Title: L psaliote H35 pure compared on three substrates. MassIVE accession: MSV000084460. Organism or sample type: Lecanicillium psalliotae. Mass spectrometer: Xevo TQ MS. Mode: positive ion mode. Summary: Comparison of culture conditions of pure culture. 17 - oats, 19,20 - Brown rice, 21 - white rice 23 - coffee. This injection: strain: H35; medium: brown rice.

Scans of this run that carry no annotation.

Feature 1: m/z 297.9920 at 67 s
++++ (>70%)	212.985, 258.993
++ (10-30%)	81.065, 123.047, 166.979, 168.985, 194.974, 210.988, 214.999, 252.027

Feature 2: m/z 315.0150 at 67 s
++++ (>70%)	298.063
+++ (30-70%)	277.975
++ (10-30%)	233.978, 299.062
+ (<10%)	141.057, 219.068, 235.963, 268.073, 275.986, 300.050

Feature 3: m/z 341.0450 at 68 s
++++ (>70%)	249.069, 295.076
++ (10-30%)	233.074, 250.071, 277.062, 296.079, 298.034, 323.072
+ (<10%)	183.022, 279.077

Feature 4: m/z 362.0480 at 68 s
++++ (>70%)	298.064, 344.071
++ (10-30%)	299.070, 326.059, 345.073
+ (<10%)	282.067, 315.057, 316.075, 327.062, 346.067

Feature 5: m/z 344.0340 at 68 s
++++ (>70%)	298.034
+++ (30-70%)	280.027, 298.059, 298.073
++ (10-30%)	141.996, 157.993, 183.024, 228.974, 252.033, 326.055

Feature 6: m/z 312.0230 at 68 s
++++ (>70%)	222.070, 266.060
+++ (30-70%)	250.066, 268.074, 298.064
++ (10-30%)	223.074, 240.083, 267.061, 294.054
+ (<10%)	252.007

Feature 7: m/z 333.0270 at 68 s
++++ (>70%)	271.065, 315.056
+++ (30-70%)	316.060
++ (10-30%)	272.070
+ (<10%)	252.004, 273.043, 289.075, 298.054, 298.072, 317.038

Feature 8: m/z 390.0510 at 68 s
++++ (>70%)	183.023, 229.028, 344.070
+++ (30-70%)	167.028, 211.017, 298.065
++ (10-30%)	139.033, 184.027, 326.060, 362.083

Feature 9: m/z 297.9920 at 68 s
++++ (>70%)	212.984
+++ (30-70%)	230.997, 258.982, 258.994
++ (10-30%)	95.055, 156.047, 214.997, 230.986, 252.031, 259.991

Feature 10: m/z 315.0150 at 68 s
++++ (>70%)	298.066
++ (10-30%)	275.990, 277.975, 299.067
+ (<10%)	155.029, 183.018, 188.025, 219.063, 233.986, 268.077

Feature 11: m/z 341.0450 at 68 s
++++ (>70%)	249.070, 295.075
++ (10-30%)	233.077, 250.076, 277.064, 296.078, 298.037, 323.071
+ (<10%)	183.024, 298.067

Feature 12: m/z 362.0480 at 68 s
++++ (>70%)	344.071
+++ (30-70%)	298.065
++ (10-30%)	316.078, 326.057, 345.073
+ (<10%)	282.067, 299.069, 300.046, 315.049, 346.047

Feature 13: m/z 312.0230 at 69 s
++++ (>70%)	222.071, 266.061
+++ (30-70%)	250.064, 268.075, 298.064
++ (10-30%)	206.077, 240.081, 267.061, 294.054
+ (<10%)	223.073

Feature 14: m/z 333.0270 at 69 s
++++ (>70%)	271.065, 315.054
++ (10-30%)	272.070, 289.075, 316.062
+ (<10%)	273.043, 298.072

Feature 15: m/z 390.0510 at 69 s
++++ (>70%)	183.022, 229.026, 344.070
+++ (30-70%)	167.026, 211.016, 298.062
++ (10-30%)	316.076, 326.059, 345.074, 372.071

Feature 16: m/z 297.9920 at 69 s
++++ (>70%)	212.983, 258.991
+++ (30-70%)	166.979, 215.000
++ (10-30%)	109.969, 168.997, 194.973, 211.983, 214.001, 252.033

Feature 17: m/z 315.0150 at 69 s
++++ (>70%)	298.064
++ (10-30%)	219.067, 233.985, 275.985, 277.973, 299.070
+ (<10%)	232.000, 232.978, 268.081, 300.040

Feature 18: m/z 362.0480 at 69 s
++++ (>70%)	344.071
+++ (30-70%)	298.065
++ (10-30%)	326.058, 345.073
+ (<10%)	200.012, 282.072, 299.065, 300.044, 316.074, 346.051

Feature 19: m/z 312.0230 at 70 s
++++ (>70%)	222.070, 266.060
+++ (30-70%)	250.066, 268.078, 298.065
++ (10-30%)	223.073, 228.009, 240.080, 267.067, 294.057

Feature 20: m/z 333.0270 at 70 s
++++ (>70%)	271.065, 315.056
++ (10-30%)	272.072, 289.076, 316.061
+ (<10%)	272.056, 290.078, 298.061

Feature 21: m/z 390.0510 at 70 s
++++ (>70%)	183.023, 229.029, 344.072
+++ (30-70%)	167.029, 211.018, 298.065
++ (10-30%)	326.061, 345.073, 362.088
+ (<10%)	316.078

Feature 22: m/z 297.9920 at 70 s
++++ (>70%)	212.986, 258.990
+++ (30-70%)	166.984, 214.999
++ (10-30%)	123.044, 141.994, 168.991, 193.966, 194.975, 283.046

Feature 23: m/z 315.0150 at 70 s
++++ (>70%)	298.066
++ (10-30%)	219.064, 233.980, 277.970, 299.066
+ (<10%)	123.043, 235.962, 275.985, 276.984, 300.061

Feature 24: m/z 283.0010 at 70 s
++++ (>70%)	124.039, 239.060
+++ (30-70%)	195.071, 268.079
++ (10-30%)	106.030, 213.079, 240.061, 250.066
+ (<10%)	197.036, 257.071

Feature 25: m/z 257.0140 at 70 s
++++ (>70%)	151.008, 197.011, 213.077, 239.062, 240.079
+++ (30-70%)	123.043, 155.035, 164.046, 174.034, 195.081

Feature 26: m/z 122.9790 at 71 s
++++ (>70%)	95.050
+++ (30-70%)	107.031, 108.041
++ (10-30%)	85.053, 97.027

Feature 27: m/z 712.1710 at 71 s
++++ (>70%)	492.048, 510.058
+++ (30-70%)	489.061
++ (10-30%)	344.071, 464.050, 474.067, 493.058, 494.051, 511.061, 554.051

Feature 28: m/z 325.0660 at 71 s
++++ (>70%)	167.051, 185.061
+++ (30-70%)	123.043, 139.062, 279.103
++ (10-30%)	184.067, 243.023, 279.030, 283.094, 311.036

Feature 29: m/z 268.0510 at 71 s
++++ (>70%)	136.062
+++ (30-70%)	232.020, 250.029
++ (10-30%)	183.021, 211.018, 229.029, 233.998
+ (<10%)	141.993, 188.027, 249.069

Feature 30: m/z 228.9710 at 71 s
++++ (>70%)	211.017, 213.080
+++ (30-70%)	146.029
++ (10-30%)	146.044, 154.031, 167.032, 170.014, 183.024, 190.983, 195.978

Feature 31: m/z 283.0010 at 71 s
++++ (>70%)	124.039, 195.071, 239.062
+++ (30-70%)	268.075
++ (10-30%)	106.030, 213.081, 222.070, 240.074, 250.076, 257.068

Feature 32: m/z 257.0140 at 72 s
++++ (>70%)	178.999, 213.080
+++ (30-70%)	123.038, 151.006, 159.063, 164.041, 174.030, 197.013, 239.060, 240.084

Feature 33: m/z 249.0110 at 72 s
++++ (>70%)	205.077, 211.020
+++ (30-70%)	155.021, 155.033, 166.976, 167.027, 245.060
++ (10-30%)	123.040, 178.982, 183.029

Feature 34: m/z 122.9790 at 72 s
++++ (>70%)	67.053
+++ (30-70%)	95.053, 108.881
++ (10-30%)	105.034

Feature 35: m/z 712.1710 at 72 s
++++ (>70%)	492.049, 510.063
+++ (30-70%)	344.068, 489.066
++ (10-30%)	436.060, 464.052, 492.070, 493.057, 511.058, 538.062

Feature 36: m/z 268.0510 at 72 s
++++ (>70%)	136.061
+++ (30-70%)	183.019, 232.020, 250.028
++ (10-30%)	183.029, 225.069, 229.031, 233.017, 249.072
+ (<10%)	250.068

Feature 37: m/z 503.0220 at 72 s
++++ (>70%)	237.964
+++ (30-70%)	277.973, 278.976
++ (10-30%)	234.992, 238.962, 264.940, 276.998, 279.976, 377.003, 489.068

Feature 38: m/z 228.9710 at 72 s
++++ (>70%)	146.039, 211.016, 213.082
+++ (30-70%)	67.055, 165.020, 183.023
++ (10-30%)	83.959, 189.943, 203.060, 213.021

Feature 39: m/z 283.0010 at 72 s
++++ (>70%)	195.071, 239.060
+++ (30-70%)	124.040
++ (10-30%)	213.082, 240.082, 257.069, 268.077
+ (<10%)	222.072, 240.059, 250.069

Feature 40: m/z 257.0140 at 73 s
++++ (>70%)	151.007, 197.013, 213.082
+++ (30-70%)	123.045, 155.036, 179.001, 195.072, 212.986, 239.063
++ (10-30%)	178.039

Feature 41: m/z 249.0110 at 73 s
++++ (>70%)	205.076, 211.015
+++ (30-70%)	155.028, 166.979
++ (10-30%)	138.039, 166.010, 167.023, 179.054, 231.086, 235.045

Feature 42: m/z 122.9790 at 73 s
++++ (>70%)	80.054, 95.048, 108.053

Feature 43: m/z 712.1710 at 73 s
++++ (>70%)	492.050, 510.058
+++ (30-70%)	493.051
++ (10-30%)	298.057, 344.071, 349.005, 489.057, 494.026, 511.061, 554.037

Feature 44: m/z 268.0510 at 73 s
++++ (>70%)	136.062
+++ (30-70%)	183.024
++ (10-30%)	167.029, 211.020, 225.072, 229.027, 232.019, 249.069, 250.028
+ (<10%)	155.032

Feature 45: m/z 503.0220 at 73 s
++++ (>70%)	237.964, 278.972
+++ (30-70%)	277.975, 279.980, 387.072
++ (10-30%)	219.957, 238.966, 239.954, 299.983, 353.996

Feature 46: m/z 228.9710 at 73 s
++++ (>70%)	146.043, 211.020, 213.082
+++ (30-70%)	139.033, 167.026, 183.027, 213.032
++ (10-30%)	164.026, 164.987, 212.022

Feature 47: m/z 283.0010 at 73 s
++++ (>70%)	239.060
+++ (30-70%)	124.038, 195.071
++ (10-30%)	213.081, 222.068, 240.077, 257.073, 268.077
+ (<10%)	106.027, 196.071

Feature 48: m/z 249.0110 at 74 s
++++ (>70%)	211.017
+++ (30-70%)	166.981, 167.029, 205.084
++ (10-30%)	71.051, 123.046, 155.029, 181.041, 183.023, 211.979

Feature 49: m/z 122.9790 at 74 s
++++ (>70%)	95.048
++ (10-30%)	78.032

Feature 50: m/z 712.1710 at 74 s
++++ (>70%)	492.048, 510.059
+++ (30-70%)	344.075, 436.058, 464.029, 489.051
++ (10-30%)	344.060, 367.023, 443.064, 511.068

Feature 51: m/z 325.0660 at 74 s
++++ (>70%)	167.051, 185.068, 197.009, 237.941, 243.017, 279.097
+++ (30-70%)	139.058, 185.055, 195.073, 261.019

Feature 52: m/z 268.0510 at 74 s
++++ (>70%)	136.061, 183.023
+++ (30-70%)	211.019, 225.070, 229.029
++ (10-30%)	139.035, 232.016, 234.001, 249.067, 250.032

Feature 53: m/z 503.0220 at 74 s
++++ (>70%)	237.962, 461.069, 489.063
+++ (30-70%)	277.986, 301.943, 326.051, 387.086, 406.073, 443.056, 463.986

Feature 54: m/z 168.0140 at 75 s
++++ (>70%)	136.050
+++ (30-70%)	95.025
++ (10-30%)	113.965, 128.950
+ (<10%)	96.027, 96.963, 126.060, 129.014, 130.004, 147.013

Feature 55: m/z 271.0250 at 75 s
++++ (>70%)	225.069
+++ (30-70%)	183.022, 229.028
++ (10-30%)	139.033, 167.028, 191.033, 211.013, 233.997
+ (<10%)	226.070, 253.065

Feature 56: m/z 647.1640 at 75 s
++++ (>70%)	341.080
+++ (30-70%)	489.058
++ (10-30%)	295.067, 295.083, 342.088, 443.056, 490.059
+ (<10%)	433.064, 473.074, 474.057

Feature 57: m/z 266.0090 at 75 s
++++ (>70%)	136.063
+++ (30-70%)	222.071
++ (10-30%)	183.022, 211.016, 224.016, 225.022, 225.070, 232.019, 249.064, 250.028

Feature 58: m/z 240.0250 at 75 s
++++ (>70%)	139.033, 156.026, 198.072, 201.035, 222.073
+++ (30-70%)	155.026, 183.019, 200.010, 201.070, 225.068

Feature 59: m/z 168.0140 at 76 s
++++ (>70%)	136.050
+++ (30-70%)	95.024
++ (10-30%)	86.020, 96.961, 128.950, 150.053
+ (<10%)	89.932, 130.009, 130.995, 131.017

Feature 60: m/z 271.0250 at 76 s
++++ (>70%)	191.033, 225.070
+++ (30-70%)	183.022, 229.030
++ (10-30%)	139.033, 167.026, 211.017, 234.001, 253.065
+ (<10%)	253.014

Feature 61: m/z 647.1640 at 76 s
++++ (>70%)	295.076, 341.086, 489.065
+++ (30-70%)	342.090, 372.071, 385.940, 473.146
++ (10-30%)	266.057, 297.035, 462.061

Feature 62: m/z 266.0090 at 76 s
++++ (>70%)	136.062
+++ (30-70%)	183.025
++ (10-30%)	137.064, 222.068, 224.018, 225.073, 229.029, 232.015, 240.077, 250.029

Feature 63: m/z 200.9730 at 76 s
++++ (>70%)	159.022
+++ (30-70%)	183.023
++ (10-30%)	102.994, 115.031, 139.031, 158.963, 185.039, 187.015
+ (<10%)	140.953, 144.047

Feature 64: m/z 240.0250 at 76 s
++++ (>70%)	156.024
+++ (30-70%)	155.029, 156.960, 174.035, 200.012, 201.030, 201.070, 221.038, 222.069, 225.070

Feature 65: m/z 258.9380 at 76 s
++++ (>70%)	242.061
+++ (30-70%)	133.003, 174.032, 183.023, 198.075, 212.984, 214.998, 222.036, 222.056, 240.055

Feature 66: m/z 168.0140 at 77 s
++++ (>70%)	136.050
+++ (30-70%)	95.023
++ (10-30%)	68.012, 96.960, 130.007, 131.033
+ (<10%)	112.958, 128.952, 137.051, 149.041

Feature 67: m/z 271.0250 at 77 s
++++ (>70%)	191.033, 225.070
+++ (30-70%)	183.023, 229.031
++ (10-30%)	167.030, 211.017, 233.998, 253.063
+ (<10%)	159.023, 211.052

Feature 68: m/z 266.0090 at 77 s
++++ (>70%)	136.063
++ (10-30%)	229.028, 250.025
+ (<10%)	79.056, 183.023, 200.038, 224.015, 225.066, 225.079, 232.023

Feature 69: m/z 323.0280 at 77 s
++++ (>70%)	277.063
+++ (30-70%)	236.030, 239.004, 244.969, 249.075, 279.034, 283.074, 304.007, 304.038, 305.054

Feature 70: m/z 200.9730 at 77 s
++++ (>70%)	159.023
++ (10-30%)	162.053, 169.007, 183.020, 187.013, 187.024
+ (<10%)	97.968, 122.958, 155.027, 158.003

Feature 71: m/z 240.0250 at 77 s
++++ (>70%)	156.024, 221.036
+++ (30-70%)	138.950, 156.966, 174.037, 198.072, 201.036, 201.069, 222.075
++ (10-30%)	183.021

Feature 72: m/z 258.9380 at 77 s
++++ (>70%)	155.033, 197.041, 204.024
+++ (30-70%)	128.033, 134.996, 156.982, 174.034, 199.131, 222.001, 243.085

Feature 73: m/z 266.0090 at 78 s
++++ (>70%)	136.061
++ (10-30%)	183.024, 222.074
+ (<10%)	137.067, 184.057, 224.018, 227.046, 232.021, 233.996, 250.029

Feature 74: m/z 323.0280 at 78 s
++++ (>70%)	239.012, 282.998, 307.000
+++ (30-70%)	138.970, 239.051, 246.075, 277.061, 280.978, 281.102, 308.034

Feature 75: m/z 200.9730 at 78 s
++++ (>70%)	159.024, 187.016
+++ (30-70%)	158.985, 169.007
++ (10-30%)	115.032, 139.033, 140.955, 158.037, 177.035, 183.024

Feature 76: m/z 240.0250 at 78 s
++++ (>70%)	156.024, 156.954, 200.019
+++ (30-70%)	126.949, 127.985, 138.948, 155.027, 174.030, 197.981, 201.032

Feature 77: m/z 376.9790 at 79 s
++++ (>70%)	345.016
+++ (30-70%)	204.014, 333.020, 333.043, 335.021, 335.162, 336.175, 360.070, 361.012, 363.025

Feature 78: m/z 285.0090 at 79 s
++++ (>70%)	239.049
++ (10-30%)	221.038, 223.056, 240.055, 248.013, 267.043
+ (<10%)	124.042, 145.006, 223.041, 241.028

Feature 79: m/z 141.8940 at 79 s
++++ (>70%)	102.012
++ (10-30%)	60.986, 123.051
+ (<10%)	99.953, 100.014, 100.957, 102.954, 103.054, 112.037, 116.050

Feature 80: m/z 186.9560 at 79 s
++++ (>70%)	145.008
+++ (30-70%)	114.997
++ (10-30%)	126.998, 128.031, 130.992, 146.011, 146.041, 163.020
+ (<10%)	112.979, 173.002

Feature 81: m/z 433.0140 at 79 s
++++ (>70%)	321.019, 377.003
++ (10-30%)	287.047, 293.023, 311.170, 349.011, 358.992, 376.002, 417.045, 419.050

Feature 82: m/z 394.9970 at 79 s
++++ (>70%)	321.021, 377.012
+++ (30-70%)	224.012, 288.046
++ (10-30%)	187.016, 249.032, 293.023, 303.012, 305.008, 322.018

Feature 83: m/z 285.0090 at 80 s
++++ (>70%)	239.049
+++ (30-70%)	267.042
++ (10-30%)	221.036, 240.053
+ (<10%)	124.038, 182.928, 201.036, 246.983, 267.056, 268.047

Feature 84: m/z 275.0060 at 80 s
++++ (>70%)	191.034
++ (10-30%)	192.035, 201.045
+ (<10%)	194.974, 211.015, 229.031, 235.997, 237.981, 247.057, 260.152

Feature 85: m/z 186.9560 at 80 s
++++ (>70%)	145.007
++ (10-30%)	114.996, 126.995, 146.010
+ (<10%)	131.994, 145.168, 146.037, 154.996, 163.020, 173.131

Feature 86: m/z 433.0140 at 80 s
++++ (>70%)	321.019, 377.007
++ (10-30%)	293.025, 349.011, 378.015, 417.039, 419.052
+ (<10%)	305.030, 330.997, 395.017

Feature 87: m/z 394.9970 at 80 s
++++ (>70%)	293.025, 306.057, 321.023
+++ (30-70%)	168.086, 288.031, 288.046, 322.015, 349.022, 349.053, 362.013

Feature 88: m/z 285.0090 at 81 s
++++ (>70%)	239.050
+++ (30-70%)	267.043
++ (10-30%)	124.037, 221.037, 223.053, 240.060, 268.050
+ (<10%)	245.013, 248.011, 268.980

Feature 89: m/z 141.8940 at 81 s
++++ (>70%)	102.014
++ (10-30%)	60.986, 105.076, 120.021, 127.057
+ (<10%)	77.042, 96.041, 100.959, 113.056, 117.029

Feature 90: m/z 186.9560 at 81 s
++++ (>70%)	145.008
++ (10-30%)	114.999, 163.018
+ (<10%)	88.951, 126.990, 129.017, 132.005, 146.009, 146.040, 173.006

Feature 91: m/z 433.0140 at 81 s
++++ (>70%)	377.009
+++ (30-70%)	321.020
++ (10-30%)	349.009, 378.015, 401.040, 417.033, 419.063
+ (<10%)	226.981, 264.988, 312.988

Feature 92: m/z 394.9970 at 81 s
++++ (>70%)	288.054, 377.012
+++ (30-70%)	266.020, 293.022, 293.039, 305.024, 321.017, 332.029, 361.005, 378.011

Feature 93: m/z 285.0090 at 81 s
++++ (>70%)	239.050
++ (10-30%)	124.040, 223.046, 248.011, 267.047
+ (<10%)	200.997, 210.050, 225.036, 240.048, 271.041

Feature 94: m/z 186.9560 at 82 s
++++ (>70%)	145.008
+++ (30-70%)	114.996
++ (10-30%)	126.997, 130.994, 163.017, 173.000
+ (<10%)	115.997, 129.010, 146.010, 146.040

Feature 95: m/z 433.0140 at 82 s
++++ (>70%)	321.017, 377.008
+++ (30-70%)	293.026
++ (10-30%)	236.954, 303.015, 349.017, 359.036, 401.039, 417.039, 419.048

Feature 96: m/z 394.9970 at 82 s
++++ (>70%)	321.021, 377.009
+++ (30-70%)	154.995, 266.023, 277.028, 288.044, 345.016, 361.008, 362.010, 393.292

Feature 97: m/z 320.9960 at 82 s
++++ (>70%)	163.016, 229.028
+++ (30-70%)	119.031, 145.008, 171.025, 191.010, 304.039
++ (10-30%)	130.993, 203.048, 215.014

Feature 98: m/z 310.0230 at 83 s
++++ (>70%)	264.063, 292.054
+++ (30-70%)	180.042, 207.031, 246.050, 293.062
++ (10-30%)	218.061, 236.067, 274.048, 292.075

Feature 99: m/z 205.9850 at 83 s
++++ (>70%)	187.019, 188.035, 191.032
+++ (30-70%)	126.948, 169.008
++ (10-30%)	145.011, 164.978, 166.958, 167.972, 192.037

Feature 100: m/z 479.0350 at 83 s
++++ (>70%)	349.049, 419.051
+++ (30-70%)	345.002, 377.040, 401.042, 405.045, 432.048, 433.047
++ (10-30%)	282.035, 317.023
